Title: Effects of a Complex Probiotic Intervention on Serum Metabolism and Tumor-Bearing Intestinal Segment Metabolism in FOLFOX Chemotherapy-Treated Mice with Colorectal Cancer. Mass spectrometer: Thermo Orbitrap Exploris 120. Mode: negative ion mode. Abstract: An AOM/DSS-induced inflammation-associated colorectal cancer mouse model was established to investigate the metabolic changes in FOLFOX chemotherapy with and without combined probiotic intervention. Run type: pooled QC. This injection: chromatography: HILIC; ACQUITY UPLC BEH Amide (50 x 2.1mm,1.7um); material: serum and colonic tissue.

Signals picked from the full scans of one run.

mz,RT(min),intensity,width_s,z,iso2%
391.151,3.05,2.0e5,4,-,-
170.969,3.05,1.9e5,6,-,-
1054.669,3.05,1.9e5,4,-,-
212.957,3.05,1.6e5,8,-,-
412.906,3.05,1.6e5,6,-,-
806.250,3.05,1.5e5,4,-,-
219.098,3.06,2.1e6,3,-,-
648.850,3.06,1.3e6,7,-,-
179.038,3.06,6.5e5,3,-,-
119.017,3.06,6.2e5,3,-,-
707.771,3.06,4.1e5,5,1,50
807.737,3.06,3.8e5,6,-,-
658.783,3.06,3.5e5,5,-,-
352.211,3.06,3.5e5,3,-,-
137.996,3.06,3.0e5,12,-,-
856.725,3.06,3.0e5,5,-,-
177.039,3.06,3.0e5,3,-,-
824.721,3.06,2.5e5,5,-,-
956.691,3.06,2.4e5,4,-,-
739.776,3.06,2.1e5,5,-,-
657.788,3.06,2.1e5,5,-,-
173.056,3.06,2.0e5,5,-,-
159.029,3.06,2.0e5,17,-,-
237.061,3.06,2.0e5,2,-,-
924.685,3.06,2.0e5,5,-,-
329.193,3.06,2.0e5,4,-,-
345.213,3.06,1.9e5,4,-,-
742.775,3.06,1.8e5,7,-,-
206.066,3.06,1.6e5,4,-,-
789.762,3.06,1.6e5,4,-,-
1153.629,3.06,1.5e5,4,-,-
744.776,3.06,1.5e5,7,-,-
244.093,3.07,7.6e5,2,-,-
190.035,3.07,3.6e5,3,-,-
689.783,3.07,3.4e5,13,-,-
758.748,3.07,2.7e5,7,-,-
134.047,3.07,2.5e5,7,-,-
188.082,3.07,2.1e5,7,-,-
147.946,3.07,2.1e5,18,-,-
826.714,3.07,2.0e5,5,-,-
646.798,3.07,1.9e5,11,-,-
189.066,3.07,1.5e5,3,-,-
158.970,3.08,7.9e5,12,-,-
114.980,3.08,5.0e5,13,-,-
165.040,3.08,2.8e5,5,-,-
808.722,3.08,1.9e5,3,-,-
759.734,3.08,1.9e5,5,-,-
678.749,3.08,1.5e5,6,-,-
926.665,3.08,1.5e5,4,-,-
159.077,3.09,2.1e6,3,-,-
155.021,3.09,9.8e5,7,-,-
102.056,3.09,6.4e5,4,-,-
154.036,3.09,4.3e5,20,-,-
726.744,3.09,2.5e5,7,1,-
628.767,3.10,3.8e5,7,-,-
644.799,3.10,3.3e5,11,-,-
728.729,3.10,2.5e5,6,-,-
788.748,3.10,2.4e5,5,-,-
105.019,3.10,2.2e5,9,-,-
828.682,3.10,1.9e5,5,1,-
709.752,3.10,1.7e5,4,-,-
660.763,3.10,1.7e5,4,2,-
826.700,3.10,1.7e5,4,-,-
729.721,3.10,1.6e5,5,-,-
189.087,3.11,1.4e6,3,-,-
590.811,3.11,5.0e5,7,-,-
492.834,3.11,4.8e5,8,-,-
530.791,3.11,4.8e5,7,1,40
546.822,3.11,4.7e5,8,1,46
112.985,3.11,2.8e5,8,-,-
592.811,3.11,2.2e5,9,1,-
160.949,3.11,1.9e5,7,-,-
630.747,3.11,1.7e5,4,-,-
730.711,3.11,1.6e5,5,-,-
631.742,3.11,1.5e5,5,1,-
448.845,3.13,1.0e6,9,1,36
135.029,3.13,7.9e5,6,-,-
432.814,3.13,7.5e5,9,1,37
233.077,3.13,5.6e5,5,-,-
304.033,3.13,2.3e5,3,-,-
494.833,3.13,1.9e5,9,-,-
117.954,3.13,1.8e5,10,-,-
292.827,3.13,1.7e5,8,-,-
350.868,3.14,2.0e6,10,1,28
334.837,3.14,1.3e6,9,1,29
252.892,3.14,1.1e6,10,-,-
394.858,3.14,4.4e5,10,-,-
123.902,3.14,3.5e5,13,-,-
201.113,3.14,2.4e5,2,-,-
236.860,3.15,1.4e6,10,-,-
304.114,3.15,5.7e5,3,-,-
171.066,3.15,5.2e5,3,-,-
296.882,3.15,3.5e5,10,-,-
238.858,3.15,2.7e5,10,-,-
591.808,3.15,2.7e5,10,-,-
181.014,3.15,2.4e5,12,-,-
254.890,3.15,2.3e5,10,-,-
156.005,3.15,1.6e5,54,-,-
167.021,3.16,1.5e6,3,-,-
175.072,3.17,1.0e6,3,-,-
103.003,3.17,5.2e5,12,-,-
215.103,3.17,2.8e5,3,-,-
292.060,3.17,2.2e5,8,-,-
451.820,3.17,1.5e5,10,-,-
228.027,3.18,9.7e5,4,1,-
227.067,3.18,4.6e5,8,1,-
395.853,3.18,3.1e5,10,-,-
493.830,3.18,2.7e5,10,-,-
353.843,3.18,2.6e5,9,-,-
572.859,3.18,2.6e5,10,-,-
670.836,3.18,1.7e5,16,-,-
211.001,3.18,1.6e5,3,-,-
242.043,3.19,4.8e5,4,-,-
161.944,3.19,1.9e5,11,-,-
191.056,3.21,1.1e6,4,1,-
196.001,3.21,8.1e5,5,1,-
301.165,3.21,3.1e5,3,-,-
376.065,3.21,3.1e5,3,-,-
274.104,3.21,2.1e5,3,-,-
297.876,3.21,1.5e5,9,-,-
515.101,3.22,6.5e5,3,-,-
376.905,3.22,5.0e5,8,1,21
165.040,3.22,4.3e5,6,-,-
474.882,3.22,3.5e5,8,1,27
161.056,3.22,2.1e5,2,-,-
306.034,3.22,2.0e5,3,-,-
490.913,3.22,2.0e5,8,-,-
303.059,3.22,1.9e5,3,-,-
135.023,3.22,1.8e5,4,-,-
292.166,3.22,1.5e5,4,-,-
185.093,3.23,1.2e6,3,1,-
432.871,3.23,2.3e5,9,-,-
162.939,3.24,9.1e5,10,-,-
136.964,3.24,5.0e5,4,-,-
334.895,3.24,4.0e5,8,-,-
236.918,3.24,2.7e5,6,-,-
246.013,3.24,2.5e5,4,-,-
163.024,3.24,2.4e5,6,-,-
243.038,3.24,2.2e5,3,-,-
318.863,3.24,2.0e5,7,-,-
392.936,3.24,1.9e5,10,-,-
264.040,3.24,1.9e5,4,-,-
217.108,3.24,1.8e5,3,-,-
199.035,3.25,1.7e6,3,-,-
128.035,3.25,1.6e6,3,1,-
294.028,3.25,7.9e5,3,1,-
278.928,3.25,5.9e5,8,-,-
202.083,3.25,2.2e5,3,-,-
179.056,3.26,7.1e5,8,1,-
192.989,3.28,1.8e6,3,-,-
190.015,3.28,1.6e6,2,-,-
254.015,3.28,1.2e6,3,-,-
321.082,3.28,1.2e6,2,-,-
415.230,3.28,5.6e5,3,-,-
306.039,3.28,4.8e5,3,-,-
230.039,3.28,4.1e5,3,-,-
290.087,3.28,3.6e5,2,-,-
331.054,3.28,3.6e5,3,-,-
236.004,3.28,3.4e5,8,-,-
360.931,3.28,3.0e5,3,-,-
135.970,3.28,2.6e5,31,-,-
378.103,3.28,2.2e5,3,-,-
318.921,3.28,1.7e5,3,-,-
302.072,3.28,1.7e5,3,-,-
125.900,3.28,1.7e5,12,-,-
216.098,3.29,1.1e6,3,-,-
130.051,3.29,8.8e5,3,-,-
508.964,3.29,5.8e5,3,-,-
262.954,3.29,5.5e5,2,-,-
442.991,3.29,4.9e5,4,-,-
360.988,3.29,4.8e5,5,-,-
165.019,3.29,3.7e5,9,-,-
161.056,3.30,5.9e5,3,-,-
292.038,3.30,3.0e5,3,-,-
173.017,3.31,1.5e6,3,-,-
252.045,3.31,1.3e6,3,-,-
172.957,3.31,1.3e6,5,-,-
686.021,3.31,7.7e5,2,-,-
639.954,3.31,7.3e5,11,-,-
374.041,3.31,6.5e5,3,-,-
522.015,3.31,5.9e5,3,-,-
327.045,3.31,5.7e5,3,-,-
538.046,3.31,5.2e5,2,-,-
199.069,3.31,5.1e5,3,-,-
659.949,3.31,3.9e5,9,-,-
802.951,3.31,3.8e5,12,-,-
791.981,3.31,3.5e5,3,-,-
733.938,3.31,3.4e5,10,-,-
320.996,3.31,3.1e5,7,-,-
681.456,3.31,2.1e5,11,2,-
334.048,3.32,2.1e6,3,-,-
416.051,3.32,2.1e6,3,-,-
715.036,3.32,1.4e6,3,1,-
498.054,3.32,1.4e6,3,-,-
680.956,3.32,1.3e6,13,1,-
821.000,3.32,1.3e6,4,1,-
586.972,3.32,1.3e6,7,-,-
627.974,3.32,1.2e6,3,-,-
591.022,3.32,1.1e6,7,1,-
762.958,3.32,1.1e6,11,1,-
696.987,3.32,1.1e6,11,1,-
545.971,3.32,1.0e6,12,-,-
615.992,3.32,1.0e6,4,-,-
668.975,3.32,9.3e5,3,2,-
709.978,3.32,8.2e5,3,-,-
844.961,3.32,7.1e5,7,-,-
903.003,3.32,7.1e5,3,1,-
373.009,3.32,7.1e5,3,-,-
553.986,3.32,6.8e5,3,-,-
721.957,3.32,6.6e5,3,-,-
402.998,3.32,6.2e5,5,-,-
926.964,3.32,6.1e5,5,-,-
647.970,3.32,5.9e5,6,-,-
750.978,3.32,5.8e5,3,-,-
291.006,3.32,5.8e5,3,-,-
606.968,3.32,5.7e5,13,2,-
594.988,3.32,5.5e5,4,2,-
778.990,3.32,5.5e5,7,1,-
533.988,3.32,5.0e5,11,-,-
803.959,3.32,5.0e5,3,-,-
688.972,3.32,4.9e5,3,-,-
868.923,3.32,4.1e5,11,-,-
485.001,3.32,3.9e5,5,-,-
553.009,3.32,3.8e5,5,-,-
635.989,3.32,3.6e5,3,-,-
587.473,3.32,3.4e5,11,-,-
710.478,3.32,3.3e5,3,-,-
884.953,3.32,3.3e5,9,1,-
455.011,3.32,3.3e5,3,-,-
628.474,3.32,3.3e5,10,-,-
512.985,3.32,3.2e5,9,-,-
763.460,3.32,3.2e5,3,2,-
389.999,3.32,3.0e5,2,-,-
860.993,3.32,3.0e5,5,-,-
822.978,3.32,2.9e5,6,-,-
966.957,3.32,2.8e5,5,-,-
1008.967,3.32,2.7e5,5,-,-
950.925,3.32,2.7e5,7,-,-
546.472,3.32,2.6e5,11,-,-
774.939,3.32,2.6e5,9,-,-
657.495,3.32,2.6e5,4,-,-
616.494,3.32,2.5e5,6,-,-
651.517,3.32,2.4e5,3,-,-
722.457,3.32,2.3e5,5,-,-
700.953,3.32,2.2e5,9,-,-
741.952,3.32,2.2e5,4,-,-
575.492,3.32,2.1e5,12,-,-
82.004,3.32,2.1e5,5,-,-
904.983,3.32,2.0e5,5,-,-
740.974,3.32,2.0e5,12,-,-
648.472,3.32,1.9e5,7,-,-
567.004,3.32,1.9e5,6,-,-
155.032,3.32,1.8e5,7,-,-
698.496,3.32,1.8e5,5,-,-
73.000,3.32,1.8e5,5,-,-
363.250,3.32,1.7e5,7,-,-
722.949,3.32,1.5e5,10,-,-
728.042,3.33,1.8e6,3,1,-
365.115,3.33,1.7e6,2,-,-
241.091,3.33,1.6e6,3,-,-
704.081,3.33,1.4e6,3,1,-
447.118,3.33,1.4e6,2,-,-
234.046,3.33,1.4e6,3,-,-
119.016,3.33,1.3e6,3,-,-
529.121,3.33,1.2e6,2,-,-
74.024,3.33,1.1e6,2,-,-
810.045,3.33,1.1e6,3,-,-
663.498,3.33,5.8e5,4,2,-
668.022,3.33,5.7e5,3,-,-
592.486,3.33,5.2e5,4,-,-
171.027,3.33,5.2e5,5,-,-
834.006,3.33,5.1e5,3,-,-
621.507,3.33,4.8e5,3,-,-
122.022,3.33,4.8e5,10,-,-
644.060,3.33,4.0e5,3,-,-
745.500,3.33,4.0e5,3,-,-
916.008,3.33,3.9e5,3,-,-
166.983,3.33,3.6e5,3,-,-
757.480,3.33,3.5e5,4,-,-
832.028,3.33,3.4e5,3,-,-
985.006,3.33,3.4e5,4,-,-
812.024,3.33,3.2e5,3,-,-
159.029,3.33,3.0e5,2,-,-
209.004,3.33,2.9e5,4,-,-
634.476,3.33,2.8e5,5,-,-
116.972,3.33,2.7e5,9,-,-
138.987,3.33,2.6e5,3,-,-
730.020,3.33,2.0e5,3,-,-
686.470,3.33,1.7e5,3,-,-
646.040,3.34,2.0e6,3,1,-
398.052,3.34,2.0e6,3,-,-
564.037,3.34,1.5e6,3,-,-
155.001,3.34,1.3e6,5,-,-
179.037,3.34,1.2e6,3,-,-
562.057,3.34,1.2e6,3,-,-
152.044,3.34,9.5e5,3,-,-
87.008,3.34,9.4e5,5,-,-
232.093,3.34,9.3e5,3,-,-
364.058,3.34,9.3e5,3,-,-
482.034,3.34,8.8e5,4,-,-
187.108,3.34,8.7e5,3,-,-
282.056,3.34,7.7e5,3,-,-
147.029,3.34,6.2e5,5,-,-
752.003,3.34,5.6e5,3,-,-
255.109,3.34,5.2e5,3,-,-
190.035,3.34,5.2e5,4,-,-
717.087,3.34,4.8e5,3,-,-
622.495,3.34,4.7e5,4,-,-
750.024,3.34,4.7e5,3,-,-
675.478,3.34,4.5e5,4,-,-
670.001,3.34,4.4e5,3,-,-
196.993,3.34,4.3e5,5,-,-
400.031,3.34,4.1e5,3,-,-
633.487,3.34,4.0e5,3,-,-
580.505,3.34,3.7e5,3,2,-
586.018,3.34,3.4e5,3,-,-
299.027,3.34,3.4e5,3,-,-
177.040,3.34,3.3e5,5,-,-
528.064,3.34,3.3e5,3,-,-
624.057,3.34,3.1e5,3,-,-
274.039,3.34,2.7e5,3,-,-
163.024,3.34,2.6e5,3,-,-
124.007,3.34,2.6e5,4,-,-
102.019,3.34,2.5e5,3,-,-
510.483,3.34,1.8e5,3,-,-
622.998,3.34,1.7e5,3,-,-
337.235,3.34,1.7e5,6,-,-
251.096,3.34,1.6e5,7,-,-
191.019,3.35,1.4e6,3,-,-
281.107,3.35,1.1e6,5,1,-
154.947,3.35,9.3e5,5,-,-
75.008,3.35,9.1e5,3,-,-
165.040,3.35,8.8e5,5,-,-
173.008,3.35,8.3e5,3,-,-
171.077,3.35,7.3e5,2,-,-
155.020,3.35,7.0e5,3,-,-
254.006,3.35,6.7e5,4,-,-
199.000,3.35,5.9e5,3,-,-
182.031,3.35,4.8e5,5,-,-
285.048,3.35,4.5e5,3,-,-
158.043,3.35,4.3e5,3,-,-
94.980,3.35,4.2e5,5,-,-
284.017,3.35,3.3e5,5,-,-
160.025,3.35,2.8e5,2,-,-
593.474,3.35,2.7e5,3,-,-
233.029,3.35,2.5e5,7,-,-
551.484,3.35,2.3e5,5,-,-
111.008,3.35,2.3e5,7,-,-
162.980,3.35,2.2e5,2,-,-
769.463,3.35,2.2e5,4,-,-
504.016,3.35,2.1e5,4,-,-
687.459,3.35,2.0e5,4,-,-
645.468,3.35,1.9e5,4,-,-
208.985,3.35,1.9e5,5,-,-
193.035,3.35,1.7e5,9,-,-
604.466,3.35,1.7e5,4,-,-
141.059,3.36,3.4e5,8,-,-
468.043,3.36,1.8e5,4,-,-
599.956,3.36,1.7e5,10,-,-
191.067,3.38,1.9e6,3,-,-
614.984,3.38,1.3e6,14,-,-
131.034,3.38,7.8e5,3,-,-
565.966,3.38,6.1e5,13,-,-
618.949,3.38,4.1e5,11,-,-
786.920,3.38,3.9e5,9,1,-
692.936,3.38,3.0e5,11,2,-
671.932,3.38,2.2e5,7,-,-
745.917,3.38,2.2e5,11,-,-
131.046,3.39,9.1e5,3,-,-
557.951,3.39,5.6e5,9,-,-
577.946,3.39,4.1e5,8,-,-
658.972,3.39,2.5e5,14,-,-
112.986,3.39,2.3e5,9,-,-
566.468,3.39,1.7e5,8,-,-
85.029,3.40,2.1e6,3,-,-
220.118,3.40,1.3e6,3,1,-
651.935,3.40,3.6e5,9,-,-
610.933,3.40,3.6e5,11,2,-
146.082,3.40,3.4e5,3,-,-
142.995,3.40,3.3e5,13,-,-
316.041,3.40,3.3e5,4,-,-
347.032,3.40,3.1e5,3,-,-
429.036,3.40,2.9e5,3,-,-
654.093,3.40,2.0e5,3,-,-
532.981,3.41,1.4e6,14,-,-
622.914,3.41,4.5e5,9,1,-
204.970,3.41,4.0e5,11,-,-
663.915,3.41,2.8e5,7,-,-
528.930,3.41,2.6e5,8,-,-
589.928,3.41,2.2e5,8,-,-
630.930,3.41,2.1e5,7,-,-
599.454,3.41,2.0e5,12,-,-
201.087,3.41,1.9e5,3,-,-
540.911,3.41,1.8e5,7,-,-
744.910,3.41,1.8e5,9,-,-
728.877,3.41,1.7e5,7,-,-
646.875,3.41,1.7e5,7,-,-
475.948,3.41,1.6e5,7,-,-
100.985,3.41,1.5e5,11,-,-
675.896,3.41,1.5e5,7,-,-
